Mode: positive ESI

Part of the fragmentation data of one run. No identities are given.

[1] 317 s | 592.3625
{592.3599|68 590.8489|16 590.3929|35 590.3381|47 589.8588|39 589.3438|100 507.2638|12 325.2734|29 245.1344|12 241.1568|11 215.1265|13 183.1391|11 147.1104|11 111.0768|11}

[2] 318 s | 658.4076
{656.8931|37 656.3963|60 655.8831|48 655.3677|100 476.2339|32 470.2532|32 339.2508|92 325.2691|34 245.1543|29 227.1331|40 199.1293|53 191.1097|27 133.0829|38 89.0608|48}

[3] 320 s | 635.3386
{635.3442|100 633.3640|70 632.8605|14 632.3583|24 631.9939|7 631.3392|7 331.2181|9 319.2225|10 317.2162|17 247.1291|8 192.1221|8 163.1102|7 133.0834|17 81.0690|7}

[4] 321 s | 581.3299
{581.3290|100 579.3498|25 579.2983|22 578.3585|14 578.3193|9 421.2137|9 409.2078|11 405.2106|8 292.1641|10 229.1961|8 227.1250|13 199.1312|8 171.0985|8 101.0606|14}

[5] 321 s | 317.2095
{317.2100|100 299.2602|7 299.1970|8 280.2361|6 271.2057|10 253.1957|9 227.0136|7 215.1435|7 201.1299|7 191.1057|9 170.1286|6 163.1112|9 149.0890|8 147.1149|7}

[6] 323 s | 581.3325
{581.3359|100 579.3444|30 578.3708|12 578.3082|9 560.3354|10 447.2273|8 409.2152|9 407.1883|10 326.2736|9 294.2174|8 177.1139|14 145.0878|9 133.1022|9 133.0833|14}

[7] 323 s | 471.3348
{471.3310|100 469.7560|4 469.3033|12 469.2478|5 468.2803|4 454.3363|4 453.3351|12 428.1691|4 405.1584|6 388.2509|5 353.2528|4 323.2621|4 285.1837|5 271.1369|4}

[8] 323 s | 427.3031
{427.2996|100 425.1248|7 407.2491|7 336.1176|7 302.6960|7 293.0744|7 281.1021|8 233.0693|8 232.0993|6 222.1178|6 220.1586|7 213.0672|6 209.1239|9 99.0526|9}

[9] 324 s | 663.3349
{663.3358|100 661.4023|9 661.3629|8 660.8773|4 660.3615|7 476.2365|4 475.2319|19 438.2093|4 337.2329|4 249.1080|4 222.1513|4 211.0980|4 169.0876|4 134.0904|5}

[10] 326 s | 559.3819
{559.3810|100 557.3654|9 557.3289|5 557.2628|2 556.8041|3 556.3055|2 543.3182|3 401.2254|2 321.1991|2 313.1360|2 216.1232|2 160.1173|3 133.0819|2 119.0818|2}

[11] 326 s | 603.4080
{603.4092|100 601.3868|13 601.3210|3 600.3782|4 600.3313|3 423.2473|2 413.2574|2 399.2345|2 349.1935|2 227.1218|2 215.1146|2 177.1161|2 133.0858|2 125.0949|4}

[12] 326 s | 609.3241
{609.3290|100 607.3484|8 606.4061|7 606.3440|7 605.3951|4 427.3446|3 421.2231|10 416.3657|4 337.2387|3 227.1233|3 211.0983|4 177.1083|5 123.0808|4 89.0595|3}

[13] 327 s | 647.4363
{647.4321|100 645.4075|25 644.3774|13 644.0028|6 463.2409|8 339.2502|13 337.2372|7 336.2182|11 335.2136|25 333.2005|10 215.1269|7 181.1183|6 171.0966|6 133.0867|9}

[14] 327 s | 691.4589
{691.4590|100 689.8875|10 689.4458|19 689.4031|18 689.3385|7 688.3823|7 348.2236|6 323.8556|7 215.1218|12 199.1286|10 198.1283|6 184.0741|13 171.1394|12 89.0623|8}

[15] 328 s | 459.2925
{459.2901|100 457.3707|4 457.3086|10 457.2635|14 425.2402|6 413.2763|5 338.1808|5 285.1154|5 253.2063|5 217.1233|5 211.1259|7 118.0744|5 117.1090|5 89.0578|4}

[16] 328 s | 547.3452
{547.3461|100 545.3349|48 544.8150|9 544.3607|8 544.3118|19 407.2656|4 391.2057|4 343.2516|4 318.6928|4 293.2096|4 193.1182|5 171.1321|6 143.1046|4 133.0849|6}

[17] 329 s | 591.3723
{591.3713|100 589.8589|5 589.4172|11 589.3446|30 588.8392|5 588.3774|6 588.3290|4 588.2839|5 401.2294|8 400.2445|5 275.1278|4 265.1448|5 127.1074|6 89.0568|4}

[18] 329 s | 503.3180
{503.3199|100 501.3095|33 500.3979|10 500.2852|10 383.3029|7 345.2168|9 343.1870|7 331.1614|7 274.1996|10 231.1199|8 193.1198|8 145.0197|11 133.0887|10 121.0427|7}

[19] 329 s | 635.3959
{635.3965|100 633.8635|7 633.4571|8 633.3774|42 633.2845|8 632.8562|6 632.4731|9 632.3550|18 537.2957|5 427.2704|5 259.1363|6 193.1192|5 121.0975|7 102.0624|5}

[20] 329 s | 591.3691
{591.3718|100 589.3466|70 588.8369|7 588.3858|8 588.3423|19 575.3286|8 401.2326|7 337.2369|8 215.1323|7 171.1072|8 155.1033|8 133.0880|9 121.0635|7 99.0434|8}

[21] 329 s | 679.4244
{679.4222|100 677.9026|12 677.4110|27 677.3768|26 677.2866|5 676.8766|17 676.3934|14 659.3336|5 367.2084|8 215.1256|6 193.1216|7 184.0732|8 125.0599|5 89.0574|9}

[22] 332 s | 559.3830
{559.3799|100 557.3621|15 556.3466|3 539.3364|2 345.2010|1 337.2343|2 319.2293|2 291.1909|2 280.2300|2 249.1081|2 184.0760|2 163.0320|1 125.0948|1 82.9793|2}

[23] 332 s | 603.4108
{603.4075|100 601.3918|17 600.3733|4 600.3424|4 585.3895|2 491.2399|2 473.2780|2 349.2198|2 337.2301|2 335.2214|2 323.2583|2 319.2283|2 317.1703|2 97.0705|3}

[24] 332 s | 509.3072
{509.3075|100 507.2946|8 506.2779|9 500.7519|6 488.3628|5 481.3050|5 475.3871|5 339.2095|5 326.3041|5 239.1584|8 211.0742|4 199.0658|6 143.0589|4 129.0726|5}

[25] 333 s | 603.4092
{603.4067|100 601.3887|18 601.2909|3 600.3721|10 600.3215|3 499.3460|2 467.2671|2 333.2007|3 305.2483|3 239.1625|2 223.1292|2 215.1295|3 177.1083|2 91.0527|2}

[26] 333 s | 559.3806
{559.3778|100 557.3683|23 557.3192|10 556.3513|11 538.3156|4 530.5018|4 369.2235|4 319.2255|4 277.2190|4 273.2228|4 227.1184|5 166.0930|4 161.1398|4 85.0283|5}

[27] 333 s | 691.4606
{691.4616|100 689.8966|16 689.4362|27 689.3810|22 688.8954|7 688.4040|13 688.3602|7 687.8795|8 321.2420|8 284.1752|8 199.1295|14 183.1034|7 157.1053|8 89.0586|10}

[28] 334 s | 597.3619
{597.3541|100 595.3458|29 595.2963|8 594.3256|15 581.3399|7 579.3724|7 576.3378|7 407.2520|7 325.2719|14 199.1424|7 151.1175|8 133.0840|11 121.1021|7 89.0584|13}

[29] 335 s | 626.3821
{626.3746|15 624.3570|7 624.0345|21 623.8627|4 623.3565|13 623.3016|5 623.0303|100 622.0273|6 541.0110|5 478.9872|6 331.9520|4 245.9300|4}

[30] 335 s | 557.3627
{557.3630|100 555.3518|42 555.2924|19 554.6624|13 554.3348|60 548.8223|11 539.3121|11 415.2288|15 401.2109|21 369.2321|13 259.1168|12 227.1214|16 145.0111|13 121.0982|12}

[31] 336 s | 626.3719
{626.3682|17 624.0364|22 623.3409|9 623.0315|100 622.0349|7 541.0054|8 274.9295|7 247.9343|5 228.9097|5}

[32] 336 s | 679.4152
{679.4247|100 677.8994|16 677.4729|13 677.3695|69 676.8999|14 676.3970|24 675.8907|17 675.3824|11 669.4098|13 648.8777|11 492.3215|16 491.3145|15 273.1453|11 137.0943|14}

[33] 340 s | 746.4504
{744.9467|52 744.4370|50 743.9648|79 743.9168|39 743.4227|100 742.4492|63 483.3710|41 415.2357|54 277.0983|40 227.1999|56 227.1276|76 177.1135|39 171.0995|54 133.0861|72}

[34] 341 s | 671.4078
{671.4090|100 669.8997|23 669.4865|12 669.3922|51 668.3632|15 667.8829|11 481.2805|12 337.2379|12 307.2585|18 239.1655|13 227.1960|13 177.1142|12 133.0864|25 89.0568|23}

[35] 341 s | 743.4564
{741.9286|55 741.4377|100 740.9108|29 740.4405|35 709.4246|30 707.4374|46 415.2385|74 399.2402|47 397.2163|38 293.2122|31 245.1390|30 228.1310|32 227.2005|88 227.1255|48}

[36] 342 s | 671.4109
{671.4039|100 669.8801|20 669.3901|57 668.9027|14 668.4016|32 659.4000|14 651.4131|16 308.2668|14 307.2631|20 289.2468|10 260.1461|11 227.1990|33 189.1145|10 133.0869|12}

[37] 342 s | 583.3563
{583.3564|100 581.8555|12 581.3336|25 580.8495|8 580.3542|15 567.3706|5 321.2418|7 307.2607|15 293.2095|6 227.2018|6 225.1836|5 145.0140|6 133.0896|5 87.0396|6}

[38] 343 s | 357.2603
{357.2631|100 355.2791|11 341.2472|10 339.2314|10 321.2798|16 317.6591|7 273.1024|7 268.2926|8 201.0834|6 151.1424|6 131.0858|7 129.0495|6 127.0306|8 125.0601|6}

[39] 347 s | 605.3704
{605.3696|100 603.3922|25 602.8675|16 602.3605|29 585.8712|5 585.3653|5 308.2673|9 307.2585|14 283.1686|5 215.1273|10 207.0531|4 177.1098|5 161.1316|5 133.0873|6}

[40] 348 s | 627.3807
{627.3851|100 625.8664|8 625.3752|23 625.0287|10 624.8748|8 624.3740|29 624.0370|28 607.9067|5 607.3866|6 560.0173|5 307.2628|23 245.2243|6 213.1136|5 177.1100|5}

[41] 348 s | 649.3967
{649.3937|100 647.8804|9 647.3767|21 647.3467|23 646.8820|14 646.3846|18 629.9001|3 629.4034|6 520.2996|3 307.2608|18 177.1114|3 135.1158|4 133.0843|4 89.0583|7}

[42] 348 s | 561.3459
{561.3411|100 559.3661|12 559.3208|10 558.8273|14 558.3328|19 541.3242|4 307.2637|29 263.2367|4 245.2222|7 245.1365|6 227.1280|4 188.1153|3 171.0969|3 89.0597|5}

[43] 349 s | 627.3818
{627.3831|100 625.8671|11 625.3669|25 625.0341|4 624.8726|17 624.3707|26 624.0371|25 607.8898|5 607.3779|6 437.2526|3 307.2619|21 245.2262|5 133.0832|7 89.0584|4}

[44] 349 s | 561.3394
{561.3421|100 559.8247|11 559.3721|22 559.3289|16 558.8414|14 558.3295|15 550.3392|4 307.2584|14 263.2349|5 177.1147|4 147.1144|4 146.0889|4 133.0833|4 97.1018|4}

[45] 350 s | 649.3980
{649.3974|100 647.8862|8 647.4064|24 646.9263|6 646.8859|13 646.3822|27 645.8638|6 629.8956|5 629.3943|12 469.7621|4 309.2815|4 308.2680|6 307.2643|28 215.1418|5}

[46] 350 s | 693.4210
{693.4212|100 691.9059|12 691.4145|48 690.9100|22 690.4035|19 681.9222|10 673.9354|9 673.4187|8 320.2090|8 307.2657|9 301.1506|9 189.0415|9 127.0760|8 89.0589|8}

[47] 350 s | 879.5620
{879.5651|100 878.0078|4 877.5425|16 877.4578|6 876.5263|6 876.4828|4 876.0105|5 875.5319|6 781.5338|5 763.5306|3 611.2942|3 581.3019|3 307.2609|7 239.1494|3}

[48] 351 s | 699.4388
{699.4351|100 697.8891|13 697.4048|41 696.8962|19 696.4045|22 605.4161|12 390.2128|10 325.2777|10 308.2636|11 307.2677|14 233.0708|17 215.1245|15 184.0724|10 101.0604|22}

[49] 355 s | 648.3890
{648.3865|100 646.3889|23 645.8840|11 645.4316|16 645.3785|19 637.3993|7 488.3581|7 471.3607|6 323.2546|19 223.1683|6 177.1132|8 171.1024|8 125.0945|6 89.0593|6}

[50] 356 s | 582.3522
{582.3477|100 580.3713|13 580.3356|13 579.8307|10 579.3374|41 324.2625|10 323.2549|25 317.2056|6 307.2597|16 279.2276|9 267.1901|7 189.1101|7 177.1102|7 169.1162|6}

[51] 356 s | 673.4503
{673.4494|100 671.8975|6 671.4011|20 670.9025|40 670.4061|41 669.9000|3 467.3232|3 323.2588|7 308.2653|5 307.2619|11 215.1350|4 177.1116|5 133.0831|3 89.0609|4}

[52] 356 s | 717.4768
{717.4731|100 715.9432|4 715.4309|24 715.3478|7 714.9221|17 714.4296|31 421.2271|15 419.2253|4 419.1823|4 335.2229|4 290.2170|5 228.1296|5 215.1312|5 184.0737|4}

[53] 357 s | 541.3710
{541.3698|100 539.8078|2 539.3249|12 539.2610|2 538.8259|8 538.3216|9 490.3134|2 324.2570|1 323.2591|3 307.2590|3 279.2321|2 215.1246|1 133.0848|2 89.0590|3}

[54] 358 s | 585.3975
{585.3971|100 583.8571|3 583.3608|20 582.8510|23 582.3494|38 565.3239|2 534.8507|3 323.2554|7 307.2589|5 303.1792|3 279.2332|4 177.1103|5 133.0827|2 89.0575|6}

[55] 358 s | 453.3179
{453.3213|100 451.8039|5 451.3037|10 442.1779|6 359.2495|5 340.2674|5 307.2596|8 305.1082|5 283.1884|4 247.2022|5 217.1674|4 125.0989|4 89.0583|4 86.0902|4}

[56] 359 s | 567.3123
{567.3159|100 565.3060|12 564.3231|12 491.3090|6 423.2139|15 393.2189|13 323.2567|6 323.1240|6 197.0724|6 171.1149|6 135.1179|7 127.0879|6 105.0679|7 89.0551|7}

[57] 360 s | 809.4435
{809.4435|100 807.4932|21 806.9771|16 806.5298|56 806.4316|11 805.5295|91 805.4272|18 484.2397|9 407.1858|9 371.2294|10 307.2682|12 183.1012|9 109.1002|10 89.0568|10}

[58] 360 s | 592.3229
{592.3215|100 590.4219|20 590.3752|35 589.8326|43 589.4020|33 589.3340|52 323.2563|33 321.2408|34 307.2604|19 279.2397|20 253.1673|17 133.0839|25 105.0702|18 89.0562|25}

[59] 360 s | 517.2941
{517.3006|100 515.3605|10 515.3108|8 514.2916|13 499.3389|6 323.2621|5 321.2431|7 303.1447|4 245.1308|6 228.2046|7 227.1998|25 177.1137|5 105.0684|14 89.0580|6}

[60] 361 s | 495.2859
{495.2847|100 493.3164|49 492.7794|13 492.2741|7 357.1946|8 353.2059|7 228.2018|7 227.1997|41 184.0739|26 153.0893|7 133.0878|23 124.9999|7 105.0698|15 85.0599|7}

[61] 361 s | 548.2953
{548.2896|100 546.3248|20 545.7909|19 545.3445|27 545.2895|45 388.3135|18 383.2151|21 371.2403|16 357.2190|17 337.1864|15 307.2629|30 227.1992|26 171.1016|16 105.0711|33}

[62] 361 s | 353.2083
{353.2076|100 351.2227|11 329.2020|6 317.2910|9 282.1071|11 281.1602|7 278.1483|7 271.1314|8 213.0597|10 207.1369|7 205.1192|7 192.1091|6 147.1184|7 81.0691|7}

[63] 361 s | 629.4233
{629.4251|100 627.9164|2 627.8763|4 627.3843|13 626.8781|12 626.3766|19 611.3636|2 366.1975|2 349.2318|2 323.2695|2 307.2641|6 227.1994|4 133.0869|4 97.1016|2}

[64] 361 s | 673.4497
{673.4490|100 671.9108|3 671.4252|9 670.9025|8 670.4043|11 669.4485|2 572.8660|2 485.3255|3 451.3113|2 425.3051|3 323.2502|4 311.1877|2 307.2610|3 89.0593|7}

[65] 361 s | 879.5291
{879.5286|100 877.5476|45 877.4312|3 876.5223|4 876.0200|3 875.5180|4 679.8845|2 593.3696|2 553.2920|3 233.0710|2 227.2042|4 216.1277|2 201.1147|2 105.0712|5}

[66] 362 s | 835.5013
{835.5023|100 833.5257|38 833.3896|3 832.5696|3 832.4951|7 832.4486|4 831.5438|3 831.4755|4 831.4312|3 473.2585|3 199.1350|4 165.1241|3 133.0826|4 89.0578|3}

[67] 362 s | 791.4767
{791.4778|100 789.4938|29 788.7893|3 788.4891|4 788.1147|3 787.9802|2 787.5143|3 787.4703|4 770.4745|2 385.1753|3 319.2009|3 227.1984|3 225.1239|2 199.1342|2}

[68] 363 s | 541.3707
{541.3704|100 539.8313|1 539.3440|4 538.8352|4 538.3779|2 538.3206|4 307.2700|2 228.2034|2 227.2009|8 199.1326|1 151.0682|1 133.0859|3 109.1028|1 89.0609|2}

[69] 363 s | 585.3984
{585.3972|100 583.8481|4 583.3518|7 582.8563|4 582.3447|7 567.4037|1 403.2428|1 307.2613|4 305.0510|1 301.1357|1 227.1999|2 208.1801|1 135.1143|2 83.0842|2}

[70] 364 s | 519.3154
{519.3159|100 517.3762|29 517.2971|19 516.8029|18 516.3103|25 499.3690|8 481.3524|17 311.2578|13 245.1401|7 228.2045|7 227.1963|33 227.1300|8 125.0939|6 89.0605|16}

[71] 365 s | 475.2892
{475.2897|100 473.3438|23 473.2978|10 472.7719|6 472.2816|22 439.3249|4 283.1757|5 228.1982|5 227.2016|33 188.1051|5 163.1384|5 133.0844|5 95.0836|6 89.0596|9}

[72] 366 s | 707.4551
{707.4558|100 705.9158|1 705.4778|1 705.4111|3 704.9185|1 704.5031|1 704.4205|1 704.3659|1 508.2769|1 507.2769|2 409.2785|1 323.2620|1 227.2004|2 89.0593|1}

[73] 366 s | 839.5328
{839.5351|100 838.0244|2 837.5710|2 837.4706|2 836.5280|3 836.4848|2 835.5732|2 835.5328|2 835.4727|3 651.5357|1 271.1609|1 227.1949|1 215.1317|1 190.1224|1}

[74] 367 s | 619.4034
{619.4034|100 617.3748|3 558.0153|4 540.0046|10 477.9892|5 475.9979|4 413.9767|3 393.9696|6 351.9567|4 331.9525|5 289.9422|3 287.9476|3 267.9420|3 247.9309|3}

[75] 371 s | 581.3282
{581.3304|100 579.3564|8 579.3150|10 578.8398|7 578.3499|8 463.2627|5 432.2236|6 393.2299|10 325.2760|13 323.2545|10 233.0740|5 133.0841|5 125.0972|8 89.0604|9}

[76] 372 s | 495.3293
{495.3274|100 493.3102|9 492.7874|3 492.2946|7 478.3029|2 471.2626|2 325.2735|3 184.0704|23 133.0864|2 124.9978|4 104.1050|7 101.0565|2 89.0585|3 86.0983|3}

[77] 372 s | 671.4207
{671.4218|100 669.9142|9 669.4217|31 668.9124|26 668.3958|23 655.4082|8 412.2432|6 375.2022|7 325.2729|11 307.2613|6 199.1160|5 133.0837|6 129.0712|6 89.0578|7}

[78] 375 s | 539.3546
{539.3528|100 537.8290|2 537.3367|11 536.8135|3 536.3276|3 457.2910|1 325.2758|2 307.2440|1 279.1245|1 256.1067|1 245.2238|1 177.1105|1 133.0814|1 81.0704|2}

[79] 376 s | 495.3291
{495.3283|100 493.3583|3 493.3290|2 493.2899|2 492.8056|2 492.2942|5 413.3377|2 325.2751|1 233.1029|2 231.2073|2 189.0795|2 184.0705|13 133.0845|4 104.1047|3}

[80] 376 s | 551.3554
{551.3560|100 549.3668|3 549.3242|3 539.8198|1 531.3658|1 512.3239|1 467.2507|1 466.2511|1 307.2521|1 227.0979|1 221.1352|1 199.0863|1 133.0849|1 117.0898|1}

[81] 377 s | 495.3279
{495.3295|100 493.3088|3 492.7988|5 480.3292|2 463.3409|2 414.3220|2 393.1952|2 313.2664|3 277.0935|2 241.1352|2 213.1670|2 184.0721|17 151.8176|2 104.1039|4}

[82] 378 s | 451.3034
{451.3022|100 449.3016|3 449.2712|2 448.7659|2 448.2684|4 369.2921|2 221.2359|2 201.1251|3 188.0986|2 177.1115|3 140.0769|2 102.0716|2 95.0845|3 89.0602|2}

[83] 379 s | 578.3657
{578.3632|100 576.4130|8 576.3909|7 575.8698|6 575.4147|25 575.3602|9 323.2523|2 307.2663|3 215.1245|2 199.1218|3 177.1087|4 166.0884|2 133.0841|6 89.0587|9}

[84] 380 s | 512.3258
{512.3246|100 510.3126|3 509.8195|7 509.3116|14 502.3401|2 501.8359|2 501.3316|3 327.1981|3 243.1499|2 188.0999|3 177.1116|4 166.0892|2 133.0849|10 89.0594|5}

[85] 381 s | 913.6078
{913.6076|100 911.5953|1 911.5601|1 910.6560|1 909.6650|2}

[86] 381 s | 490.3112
{490.3108|100 488.3635|13 487.8033|6 487.3616|23 487.3040|17 479.3196|3 395.2276|2 221.1382|2 177.1151|2 168.1063|2 166.0925|3 155.0985|3 89.0588|8 80.0547|3}

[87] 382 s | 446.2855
{446.2854|100 444.3366|7 444.2829|4 443.7781|9 443.3350|8 443.2751|4 435.7977|2 351.2033|2 199.1238|2 177.1096|6 155.0987|2 133.0841|5 102.0667|1 89.0589|5}

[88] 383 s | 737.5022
{737.5027|100}

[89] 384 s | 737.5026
{737.5029|100}

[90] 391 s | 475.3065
{475.3051|68 473.3448|100 472.8023|8 472.2968|5 325.2715|5 221.1371|5 177.1107|5 133.0845|11 89.0602|11}

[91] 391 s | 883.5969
{883.5956|100 881.6083|2 881.5690|2 881.5234|1 880.5086|3 879.6396|2 879.5469|1 865.5065|1 718.4091|1 442.3293|1 347.2188|1 321.2254|1 133.0871|1 95.0475|1}
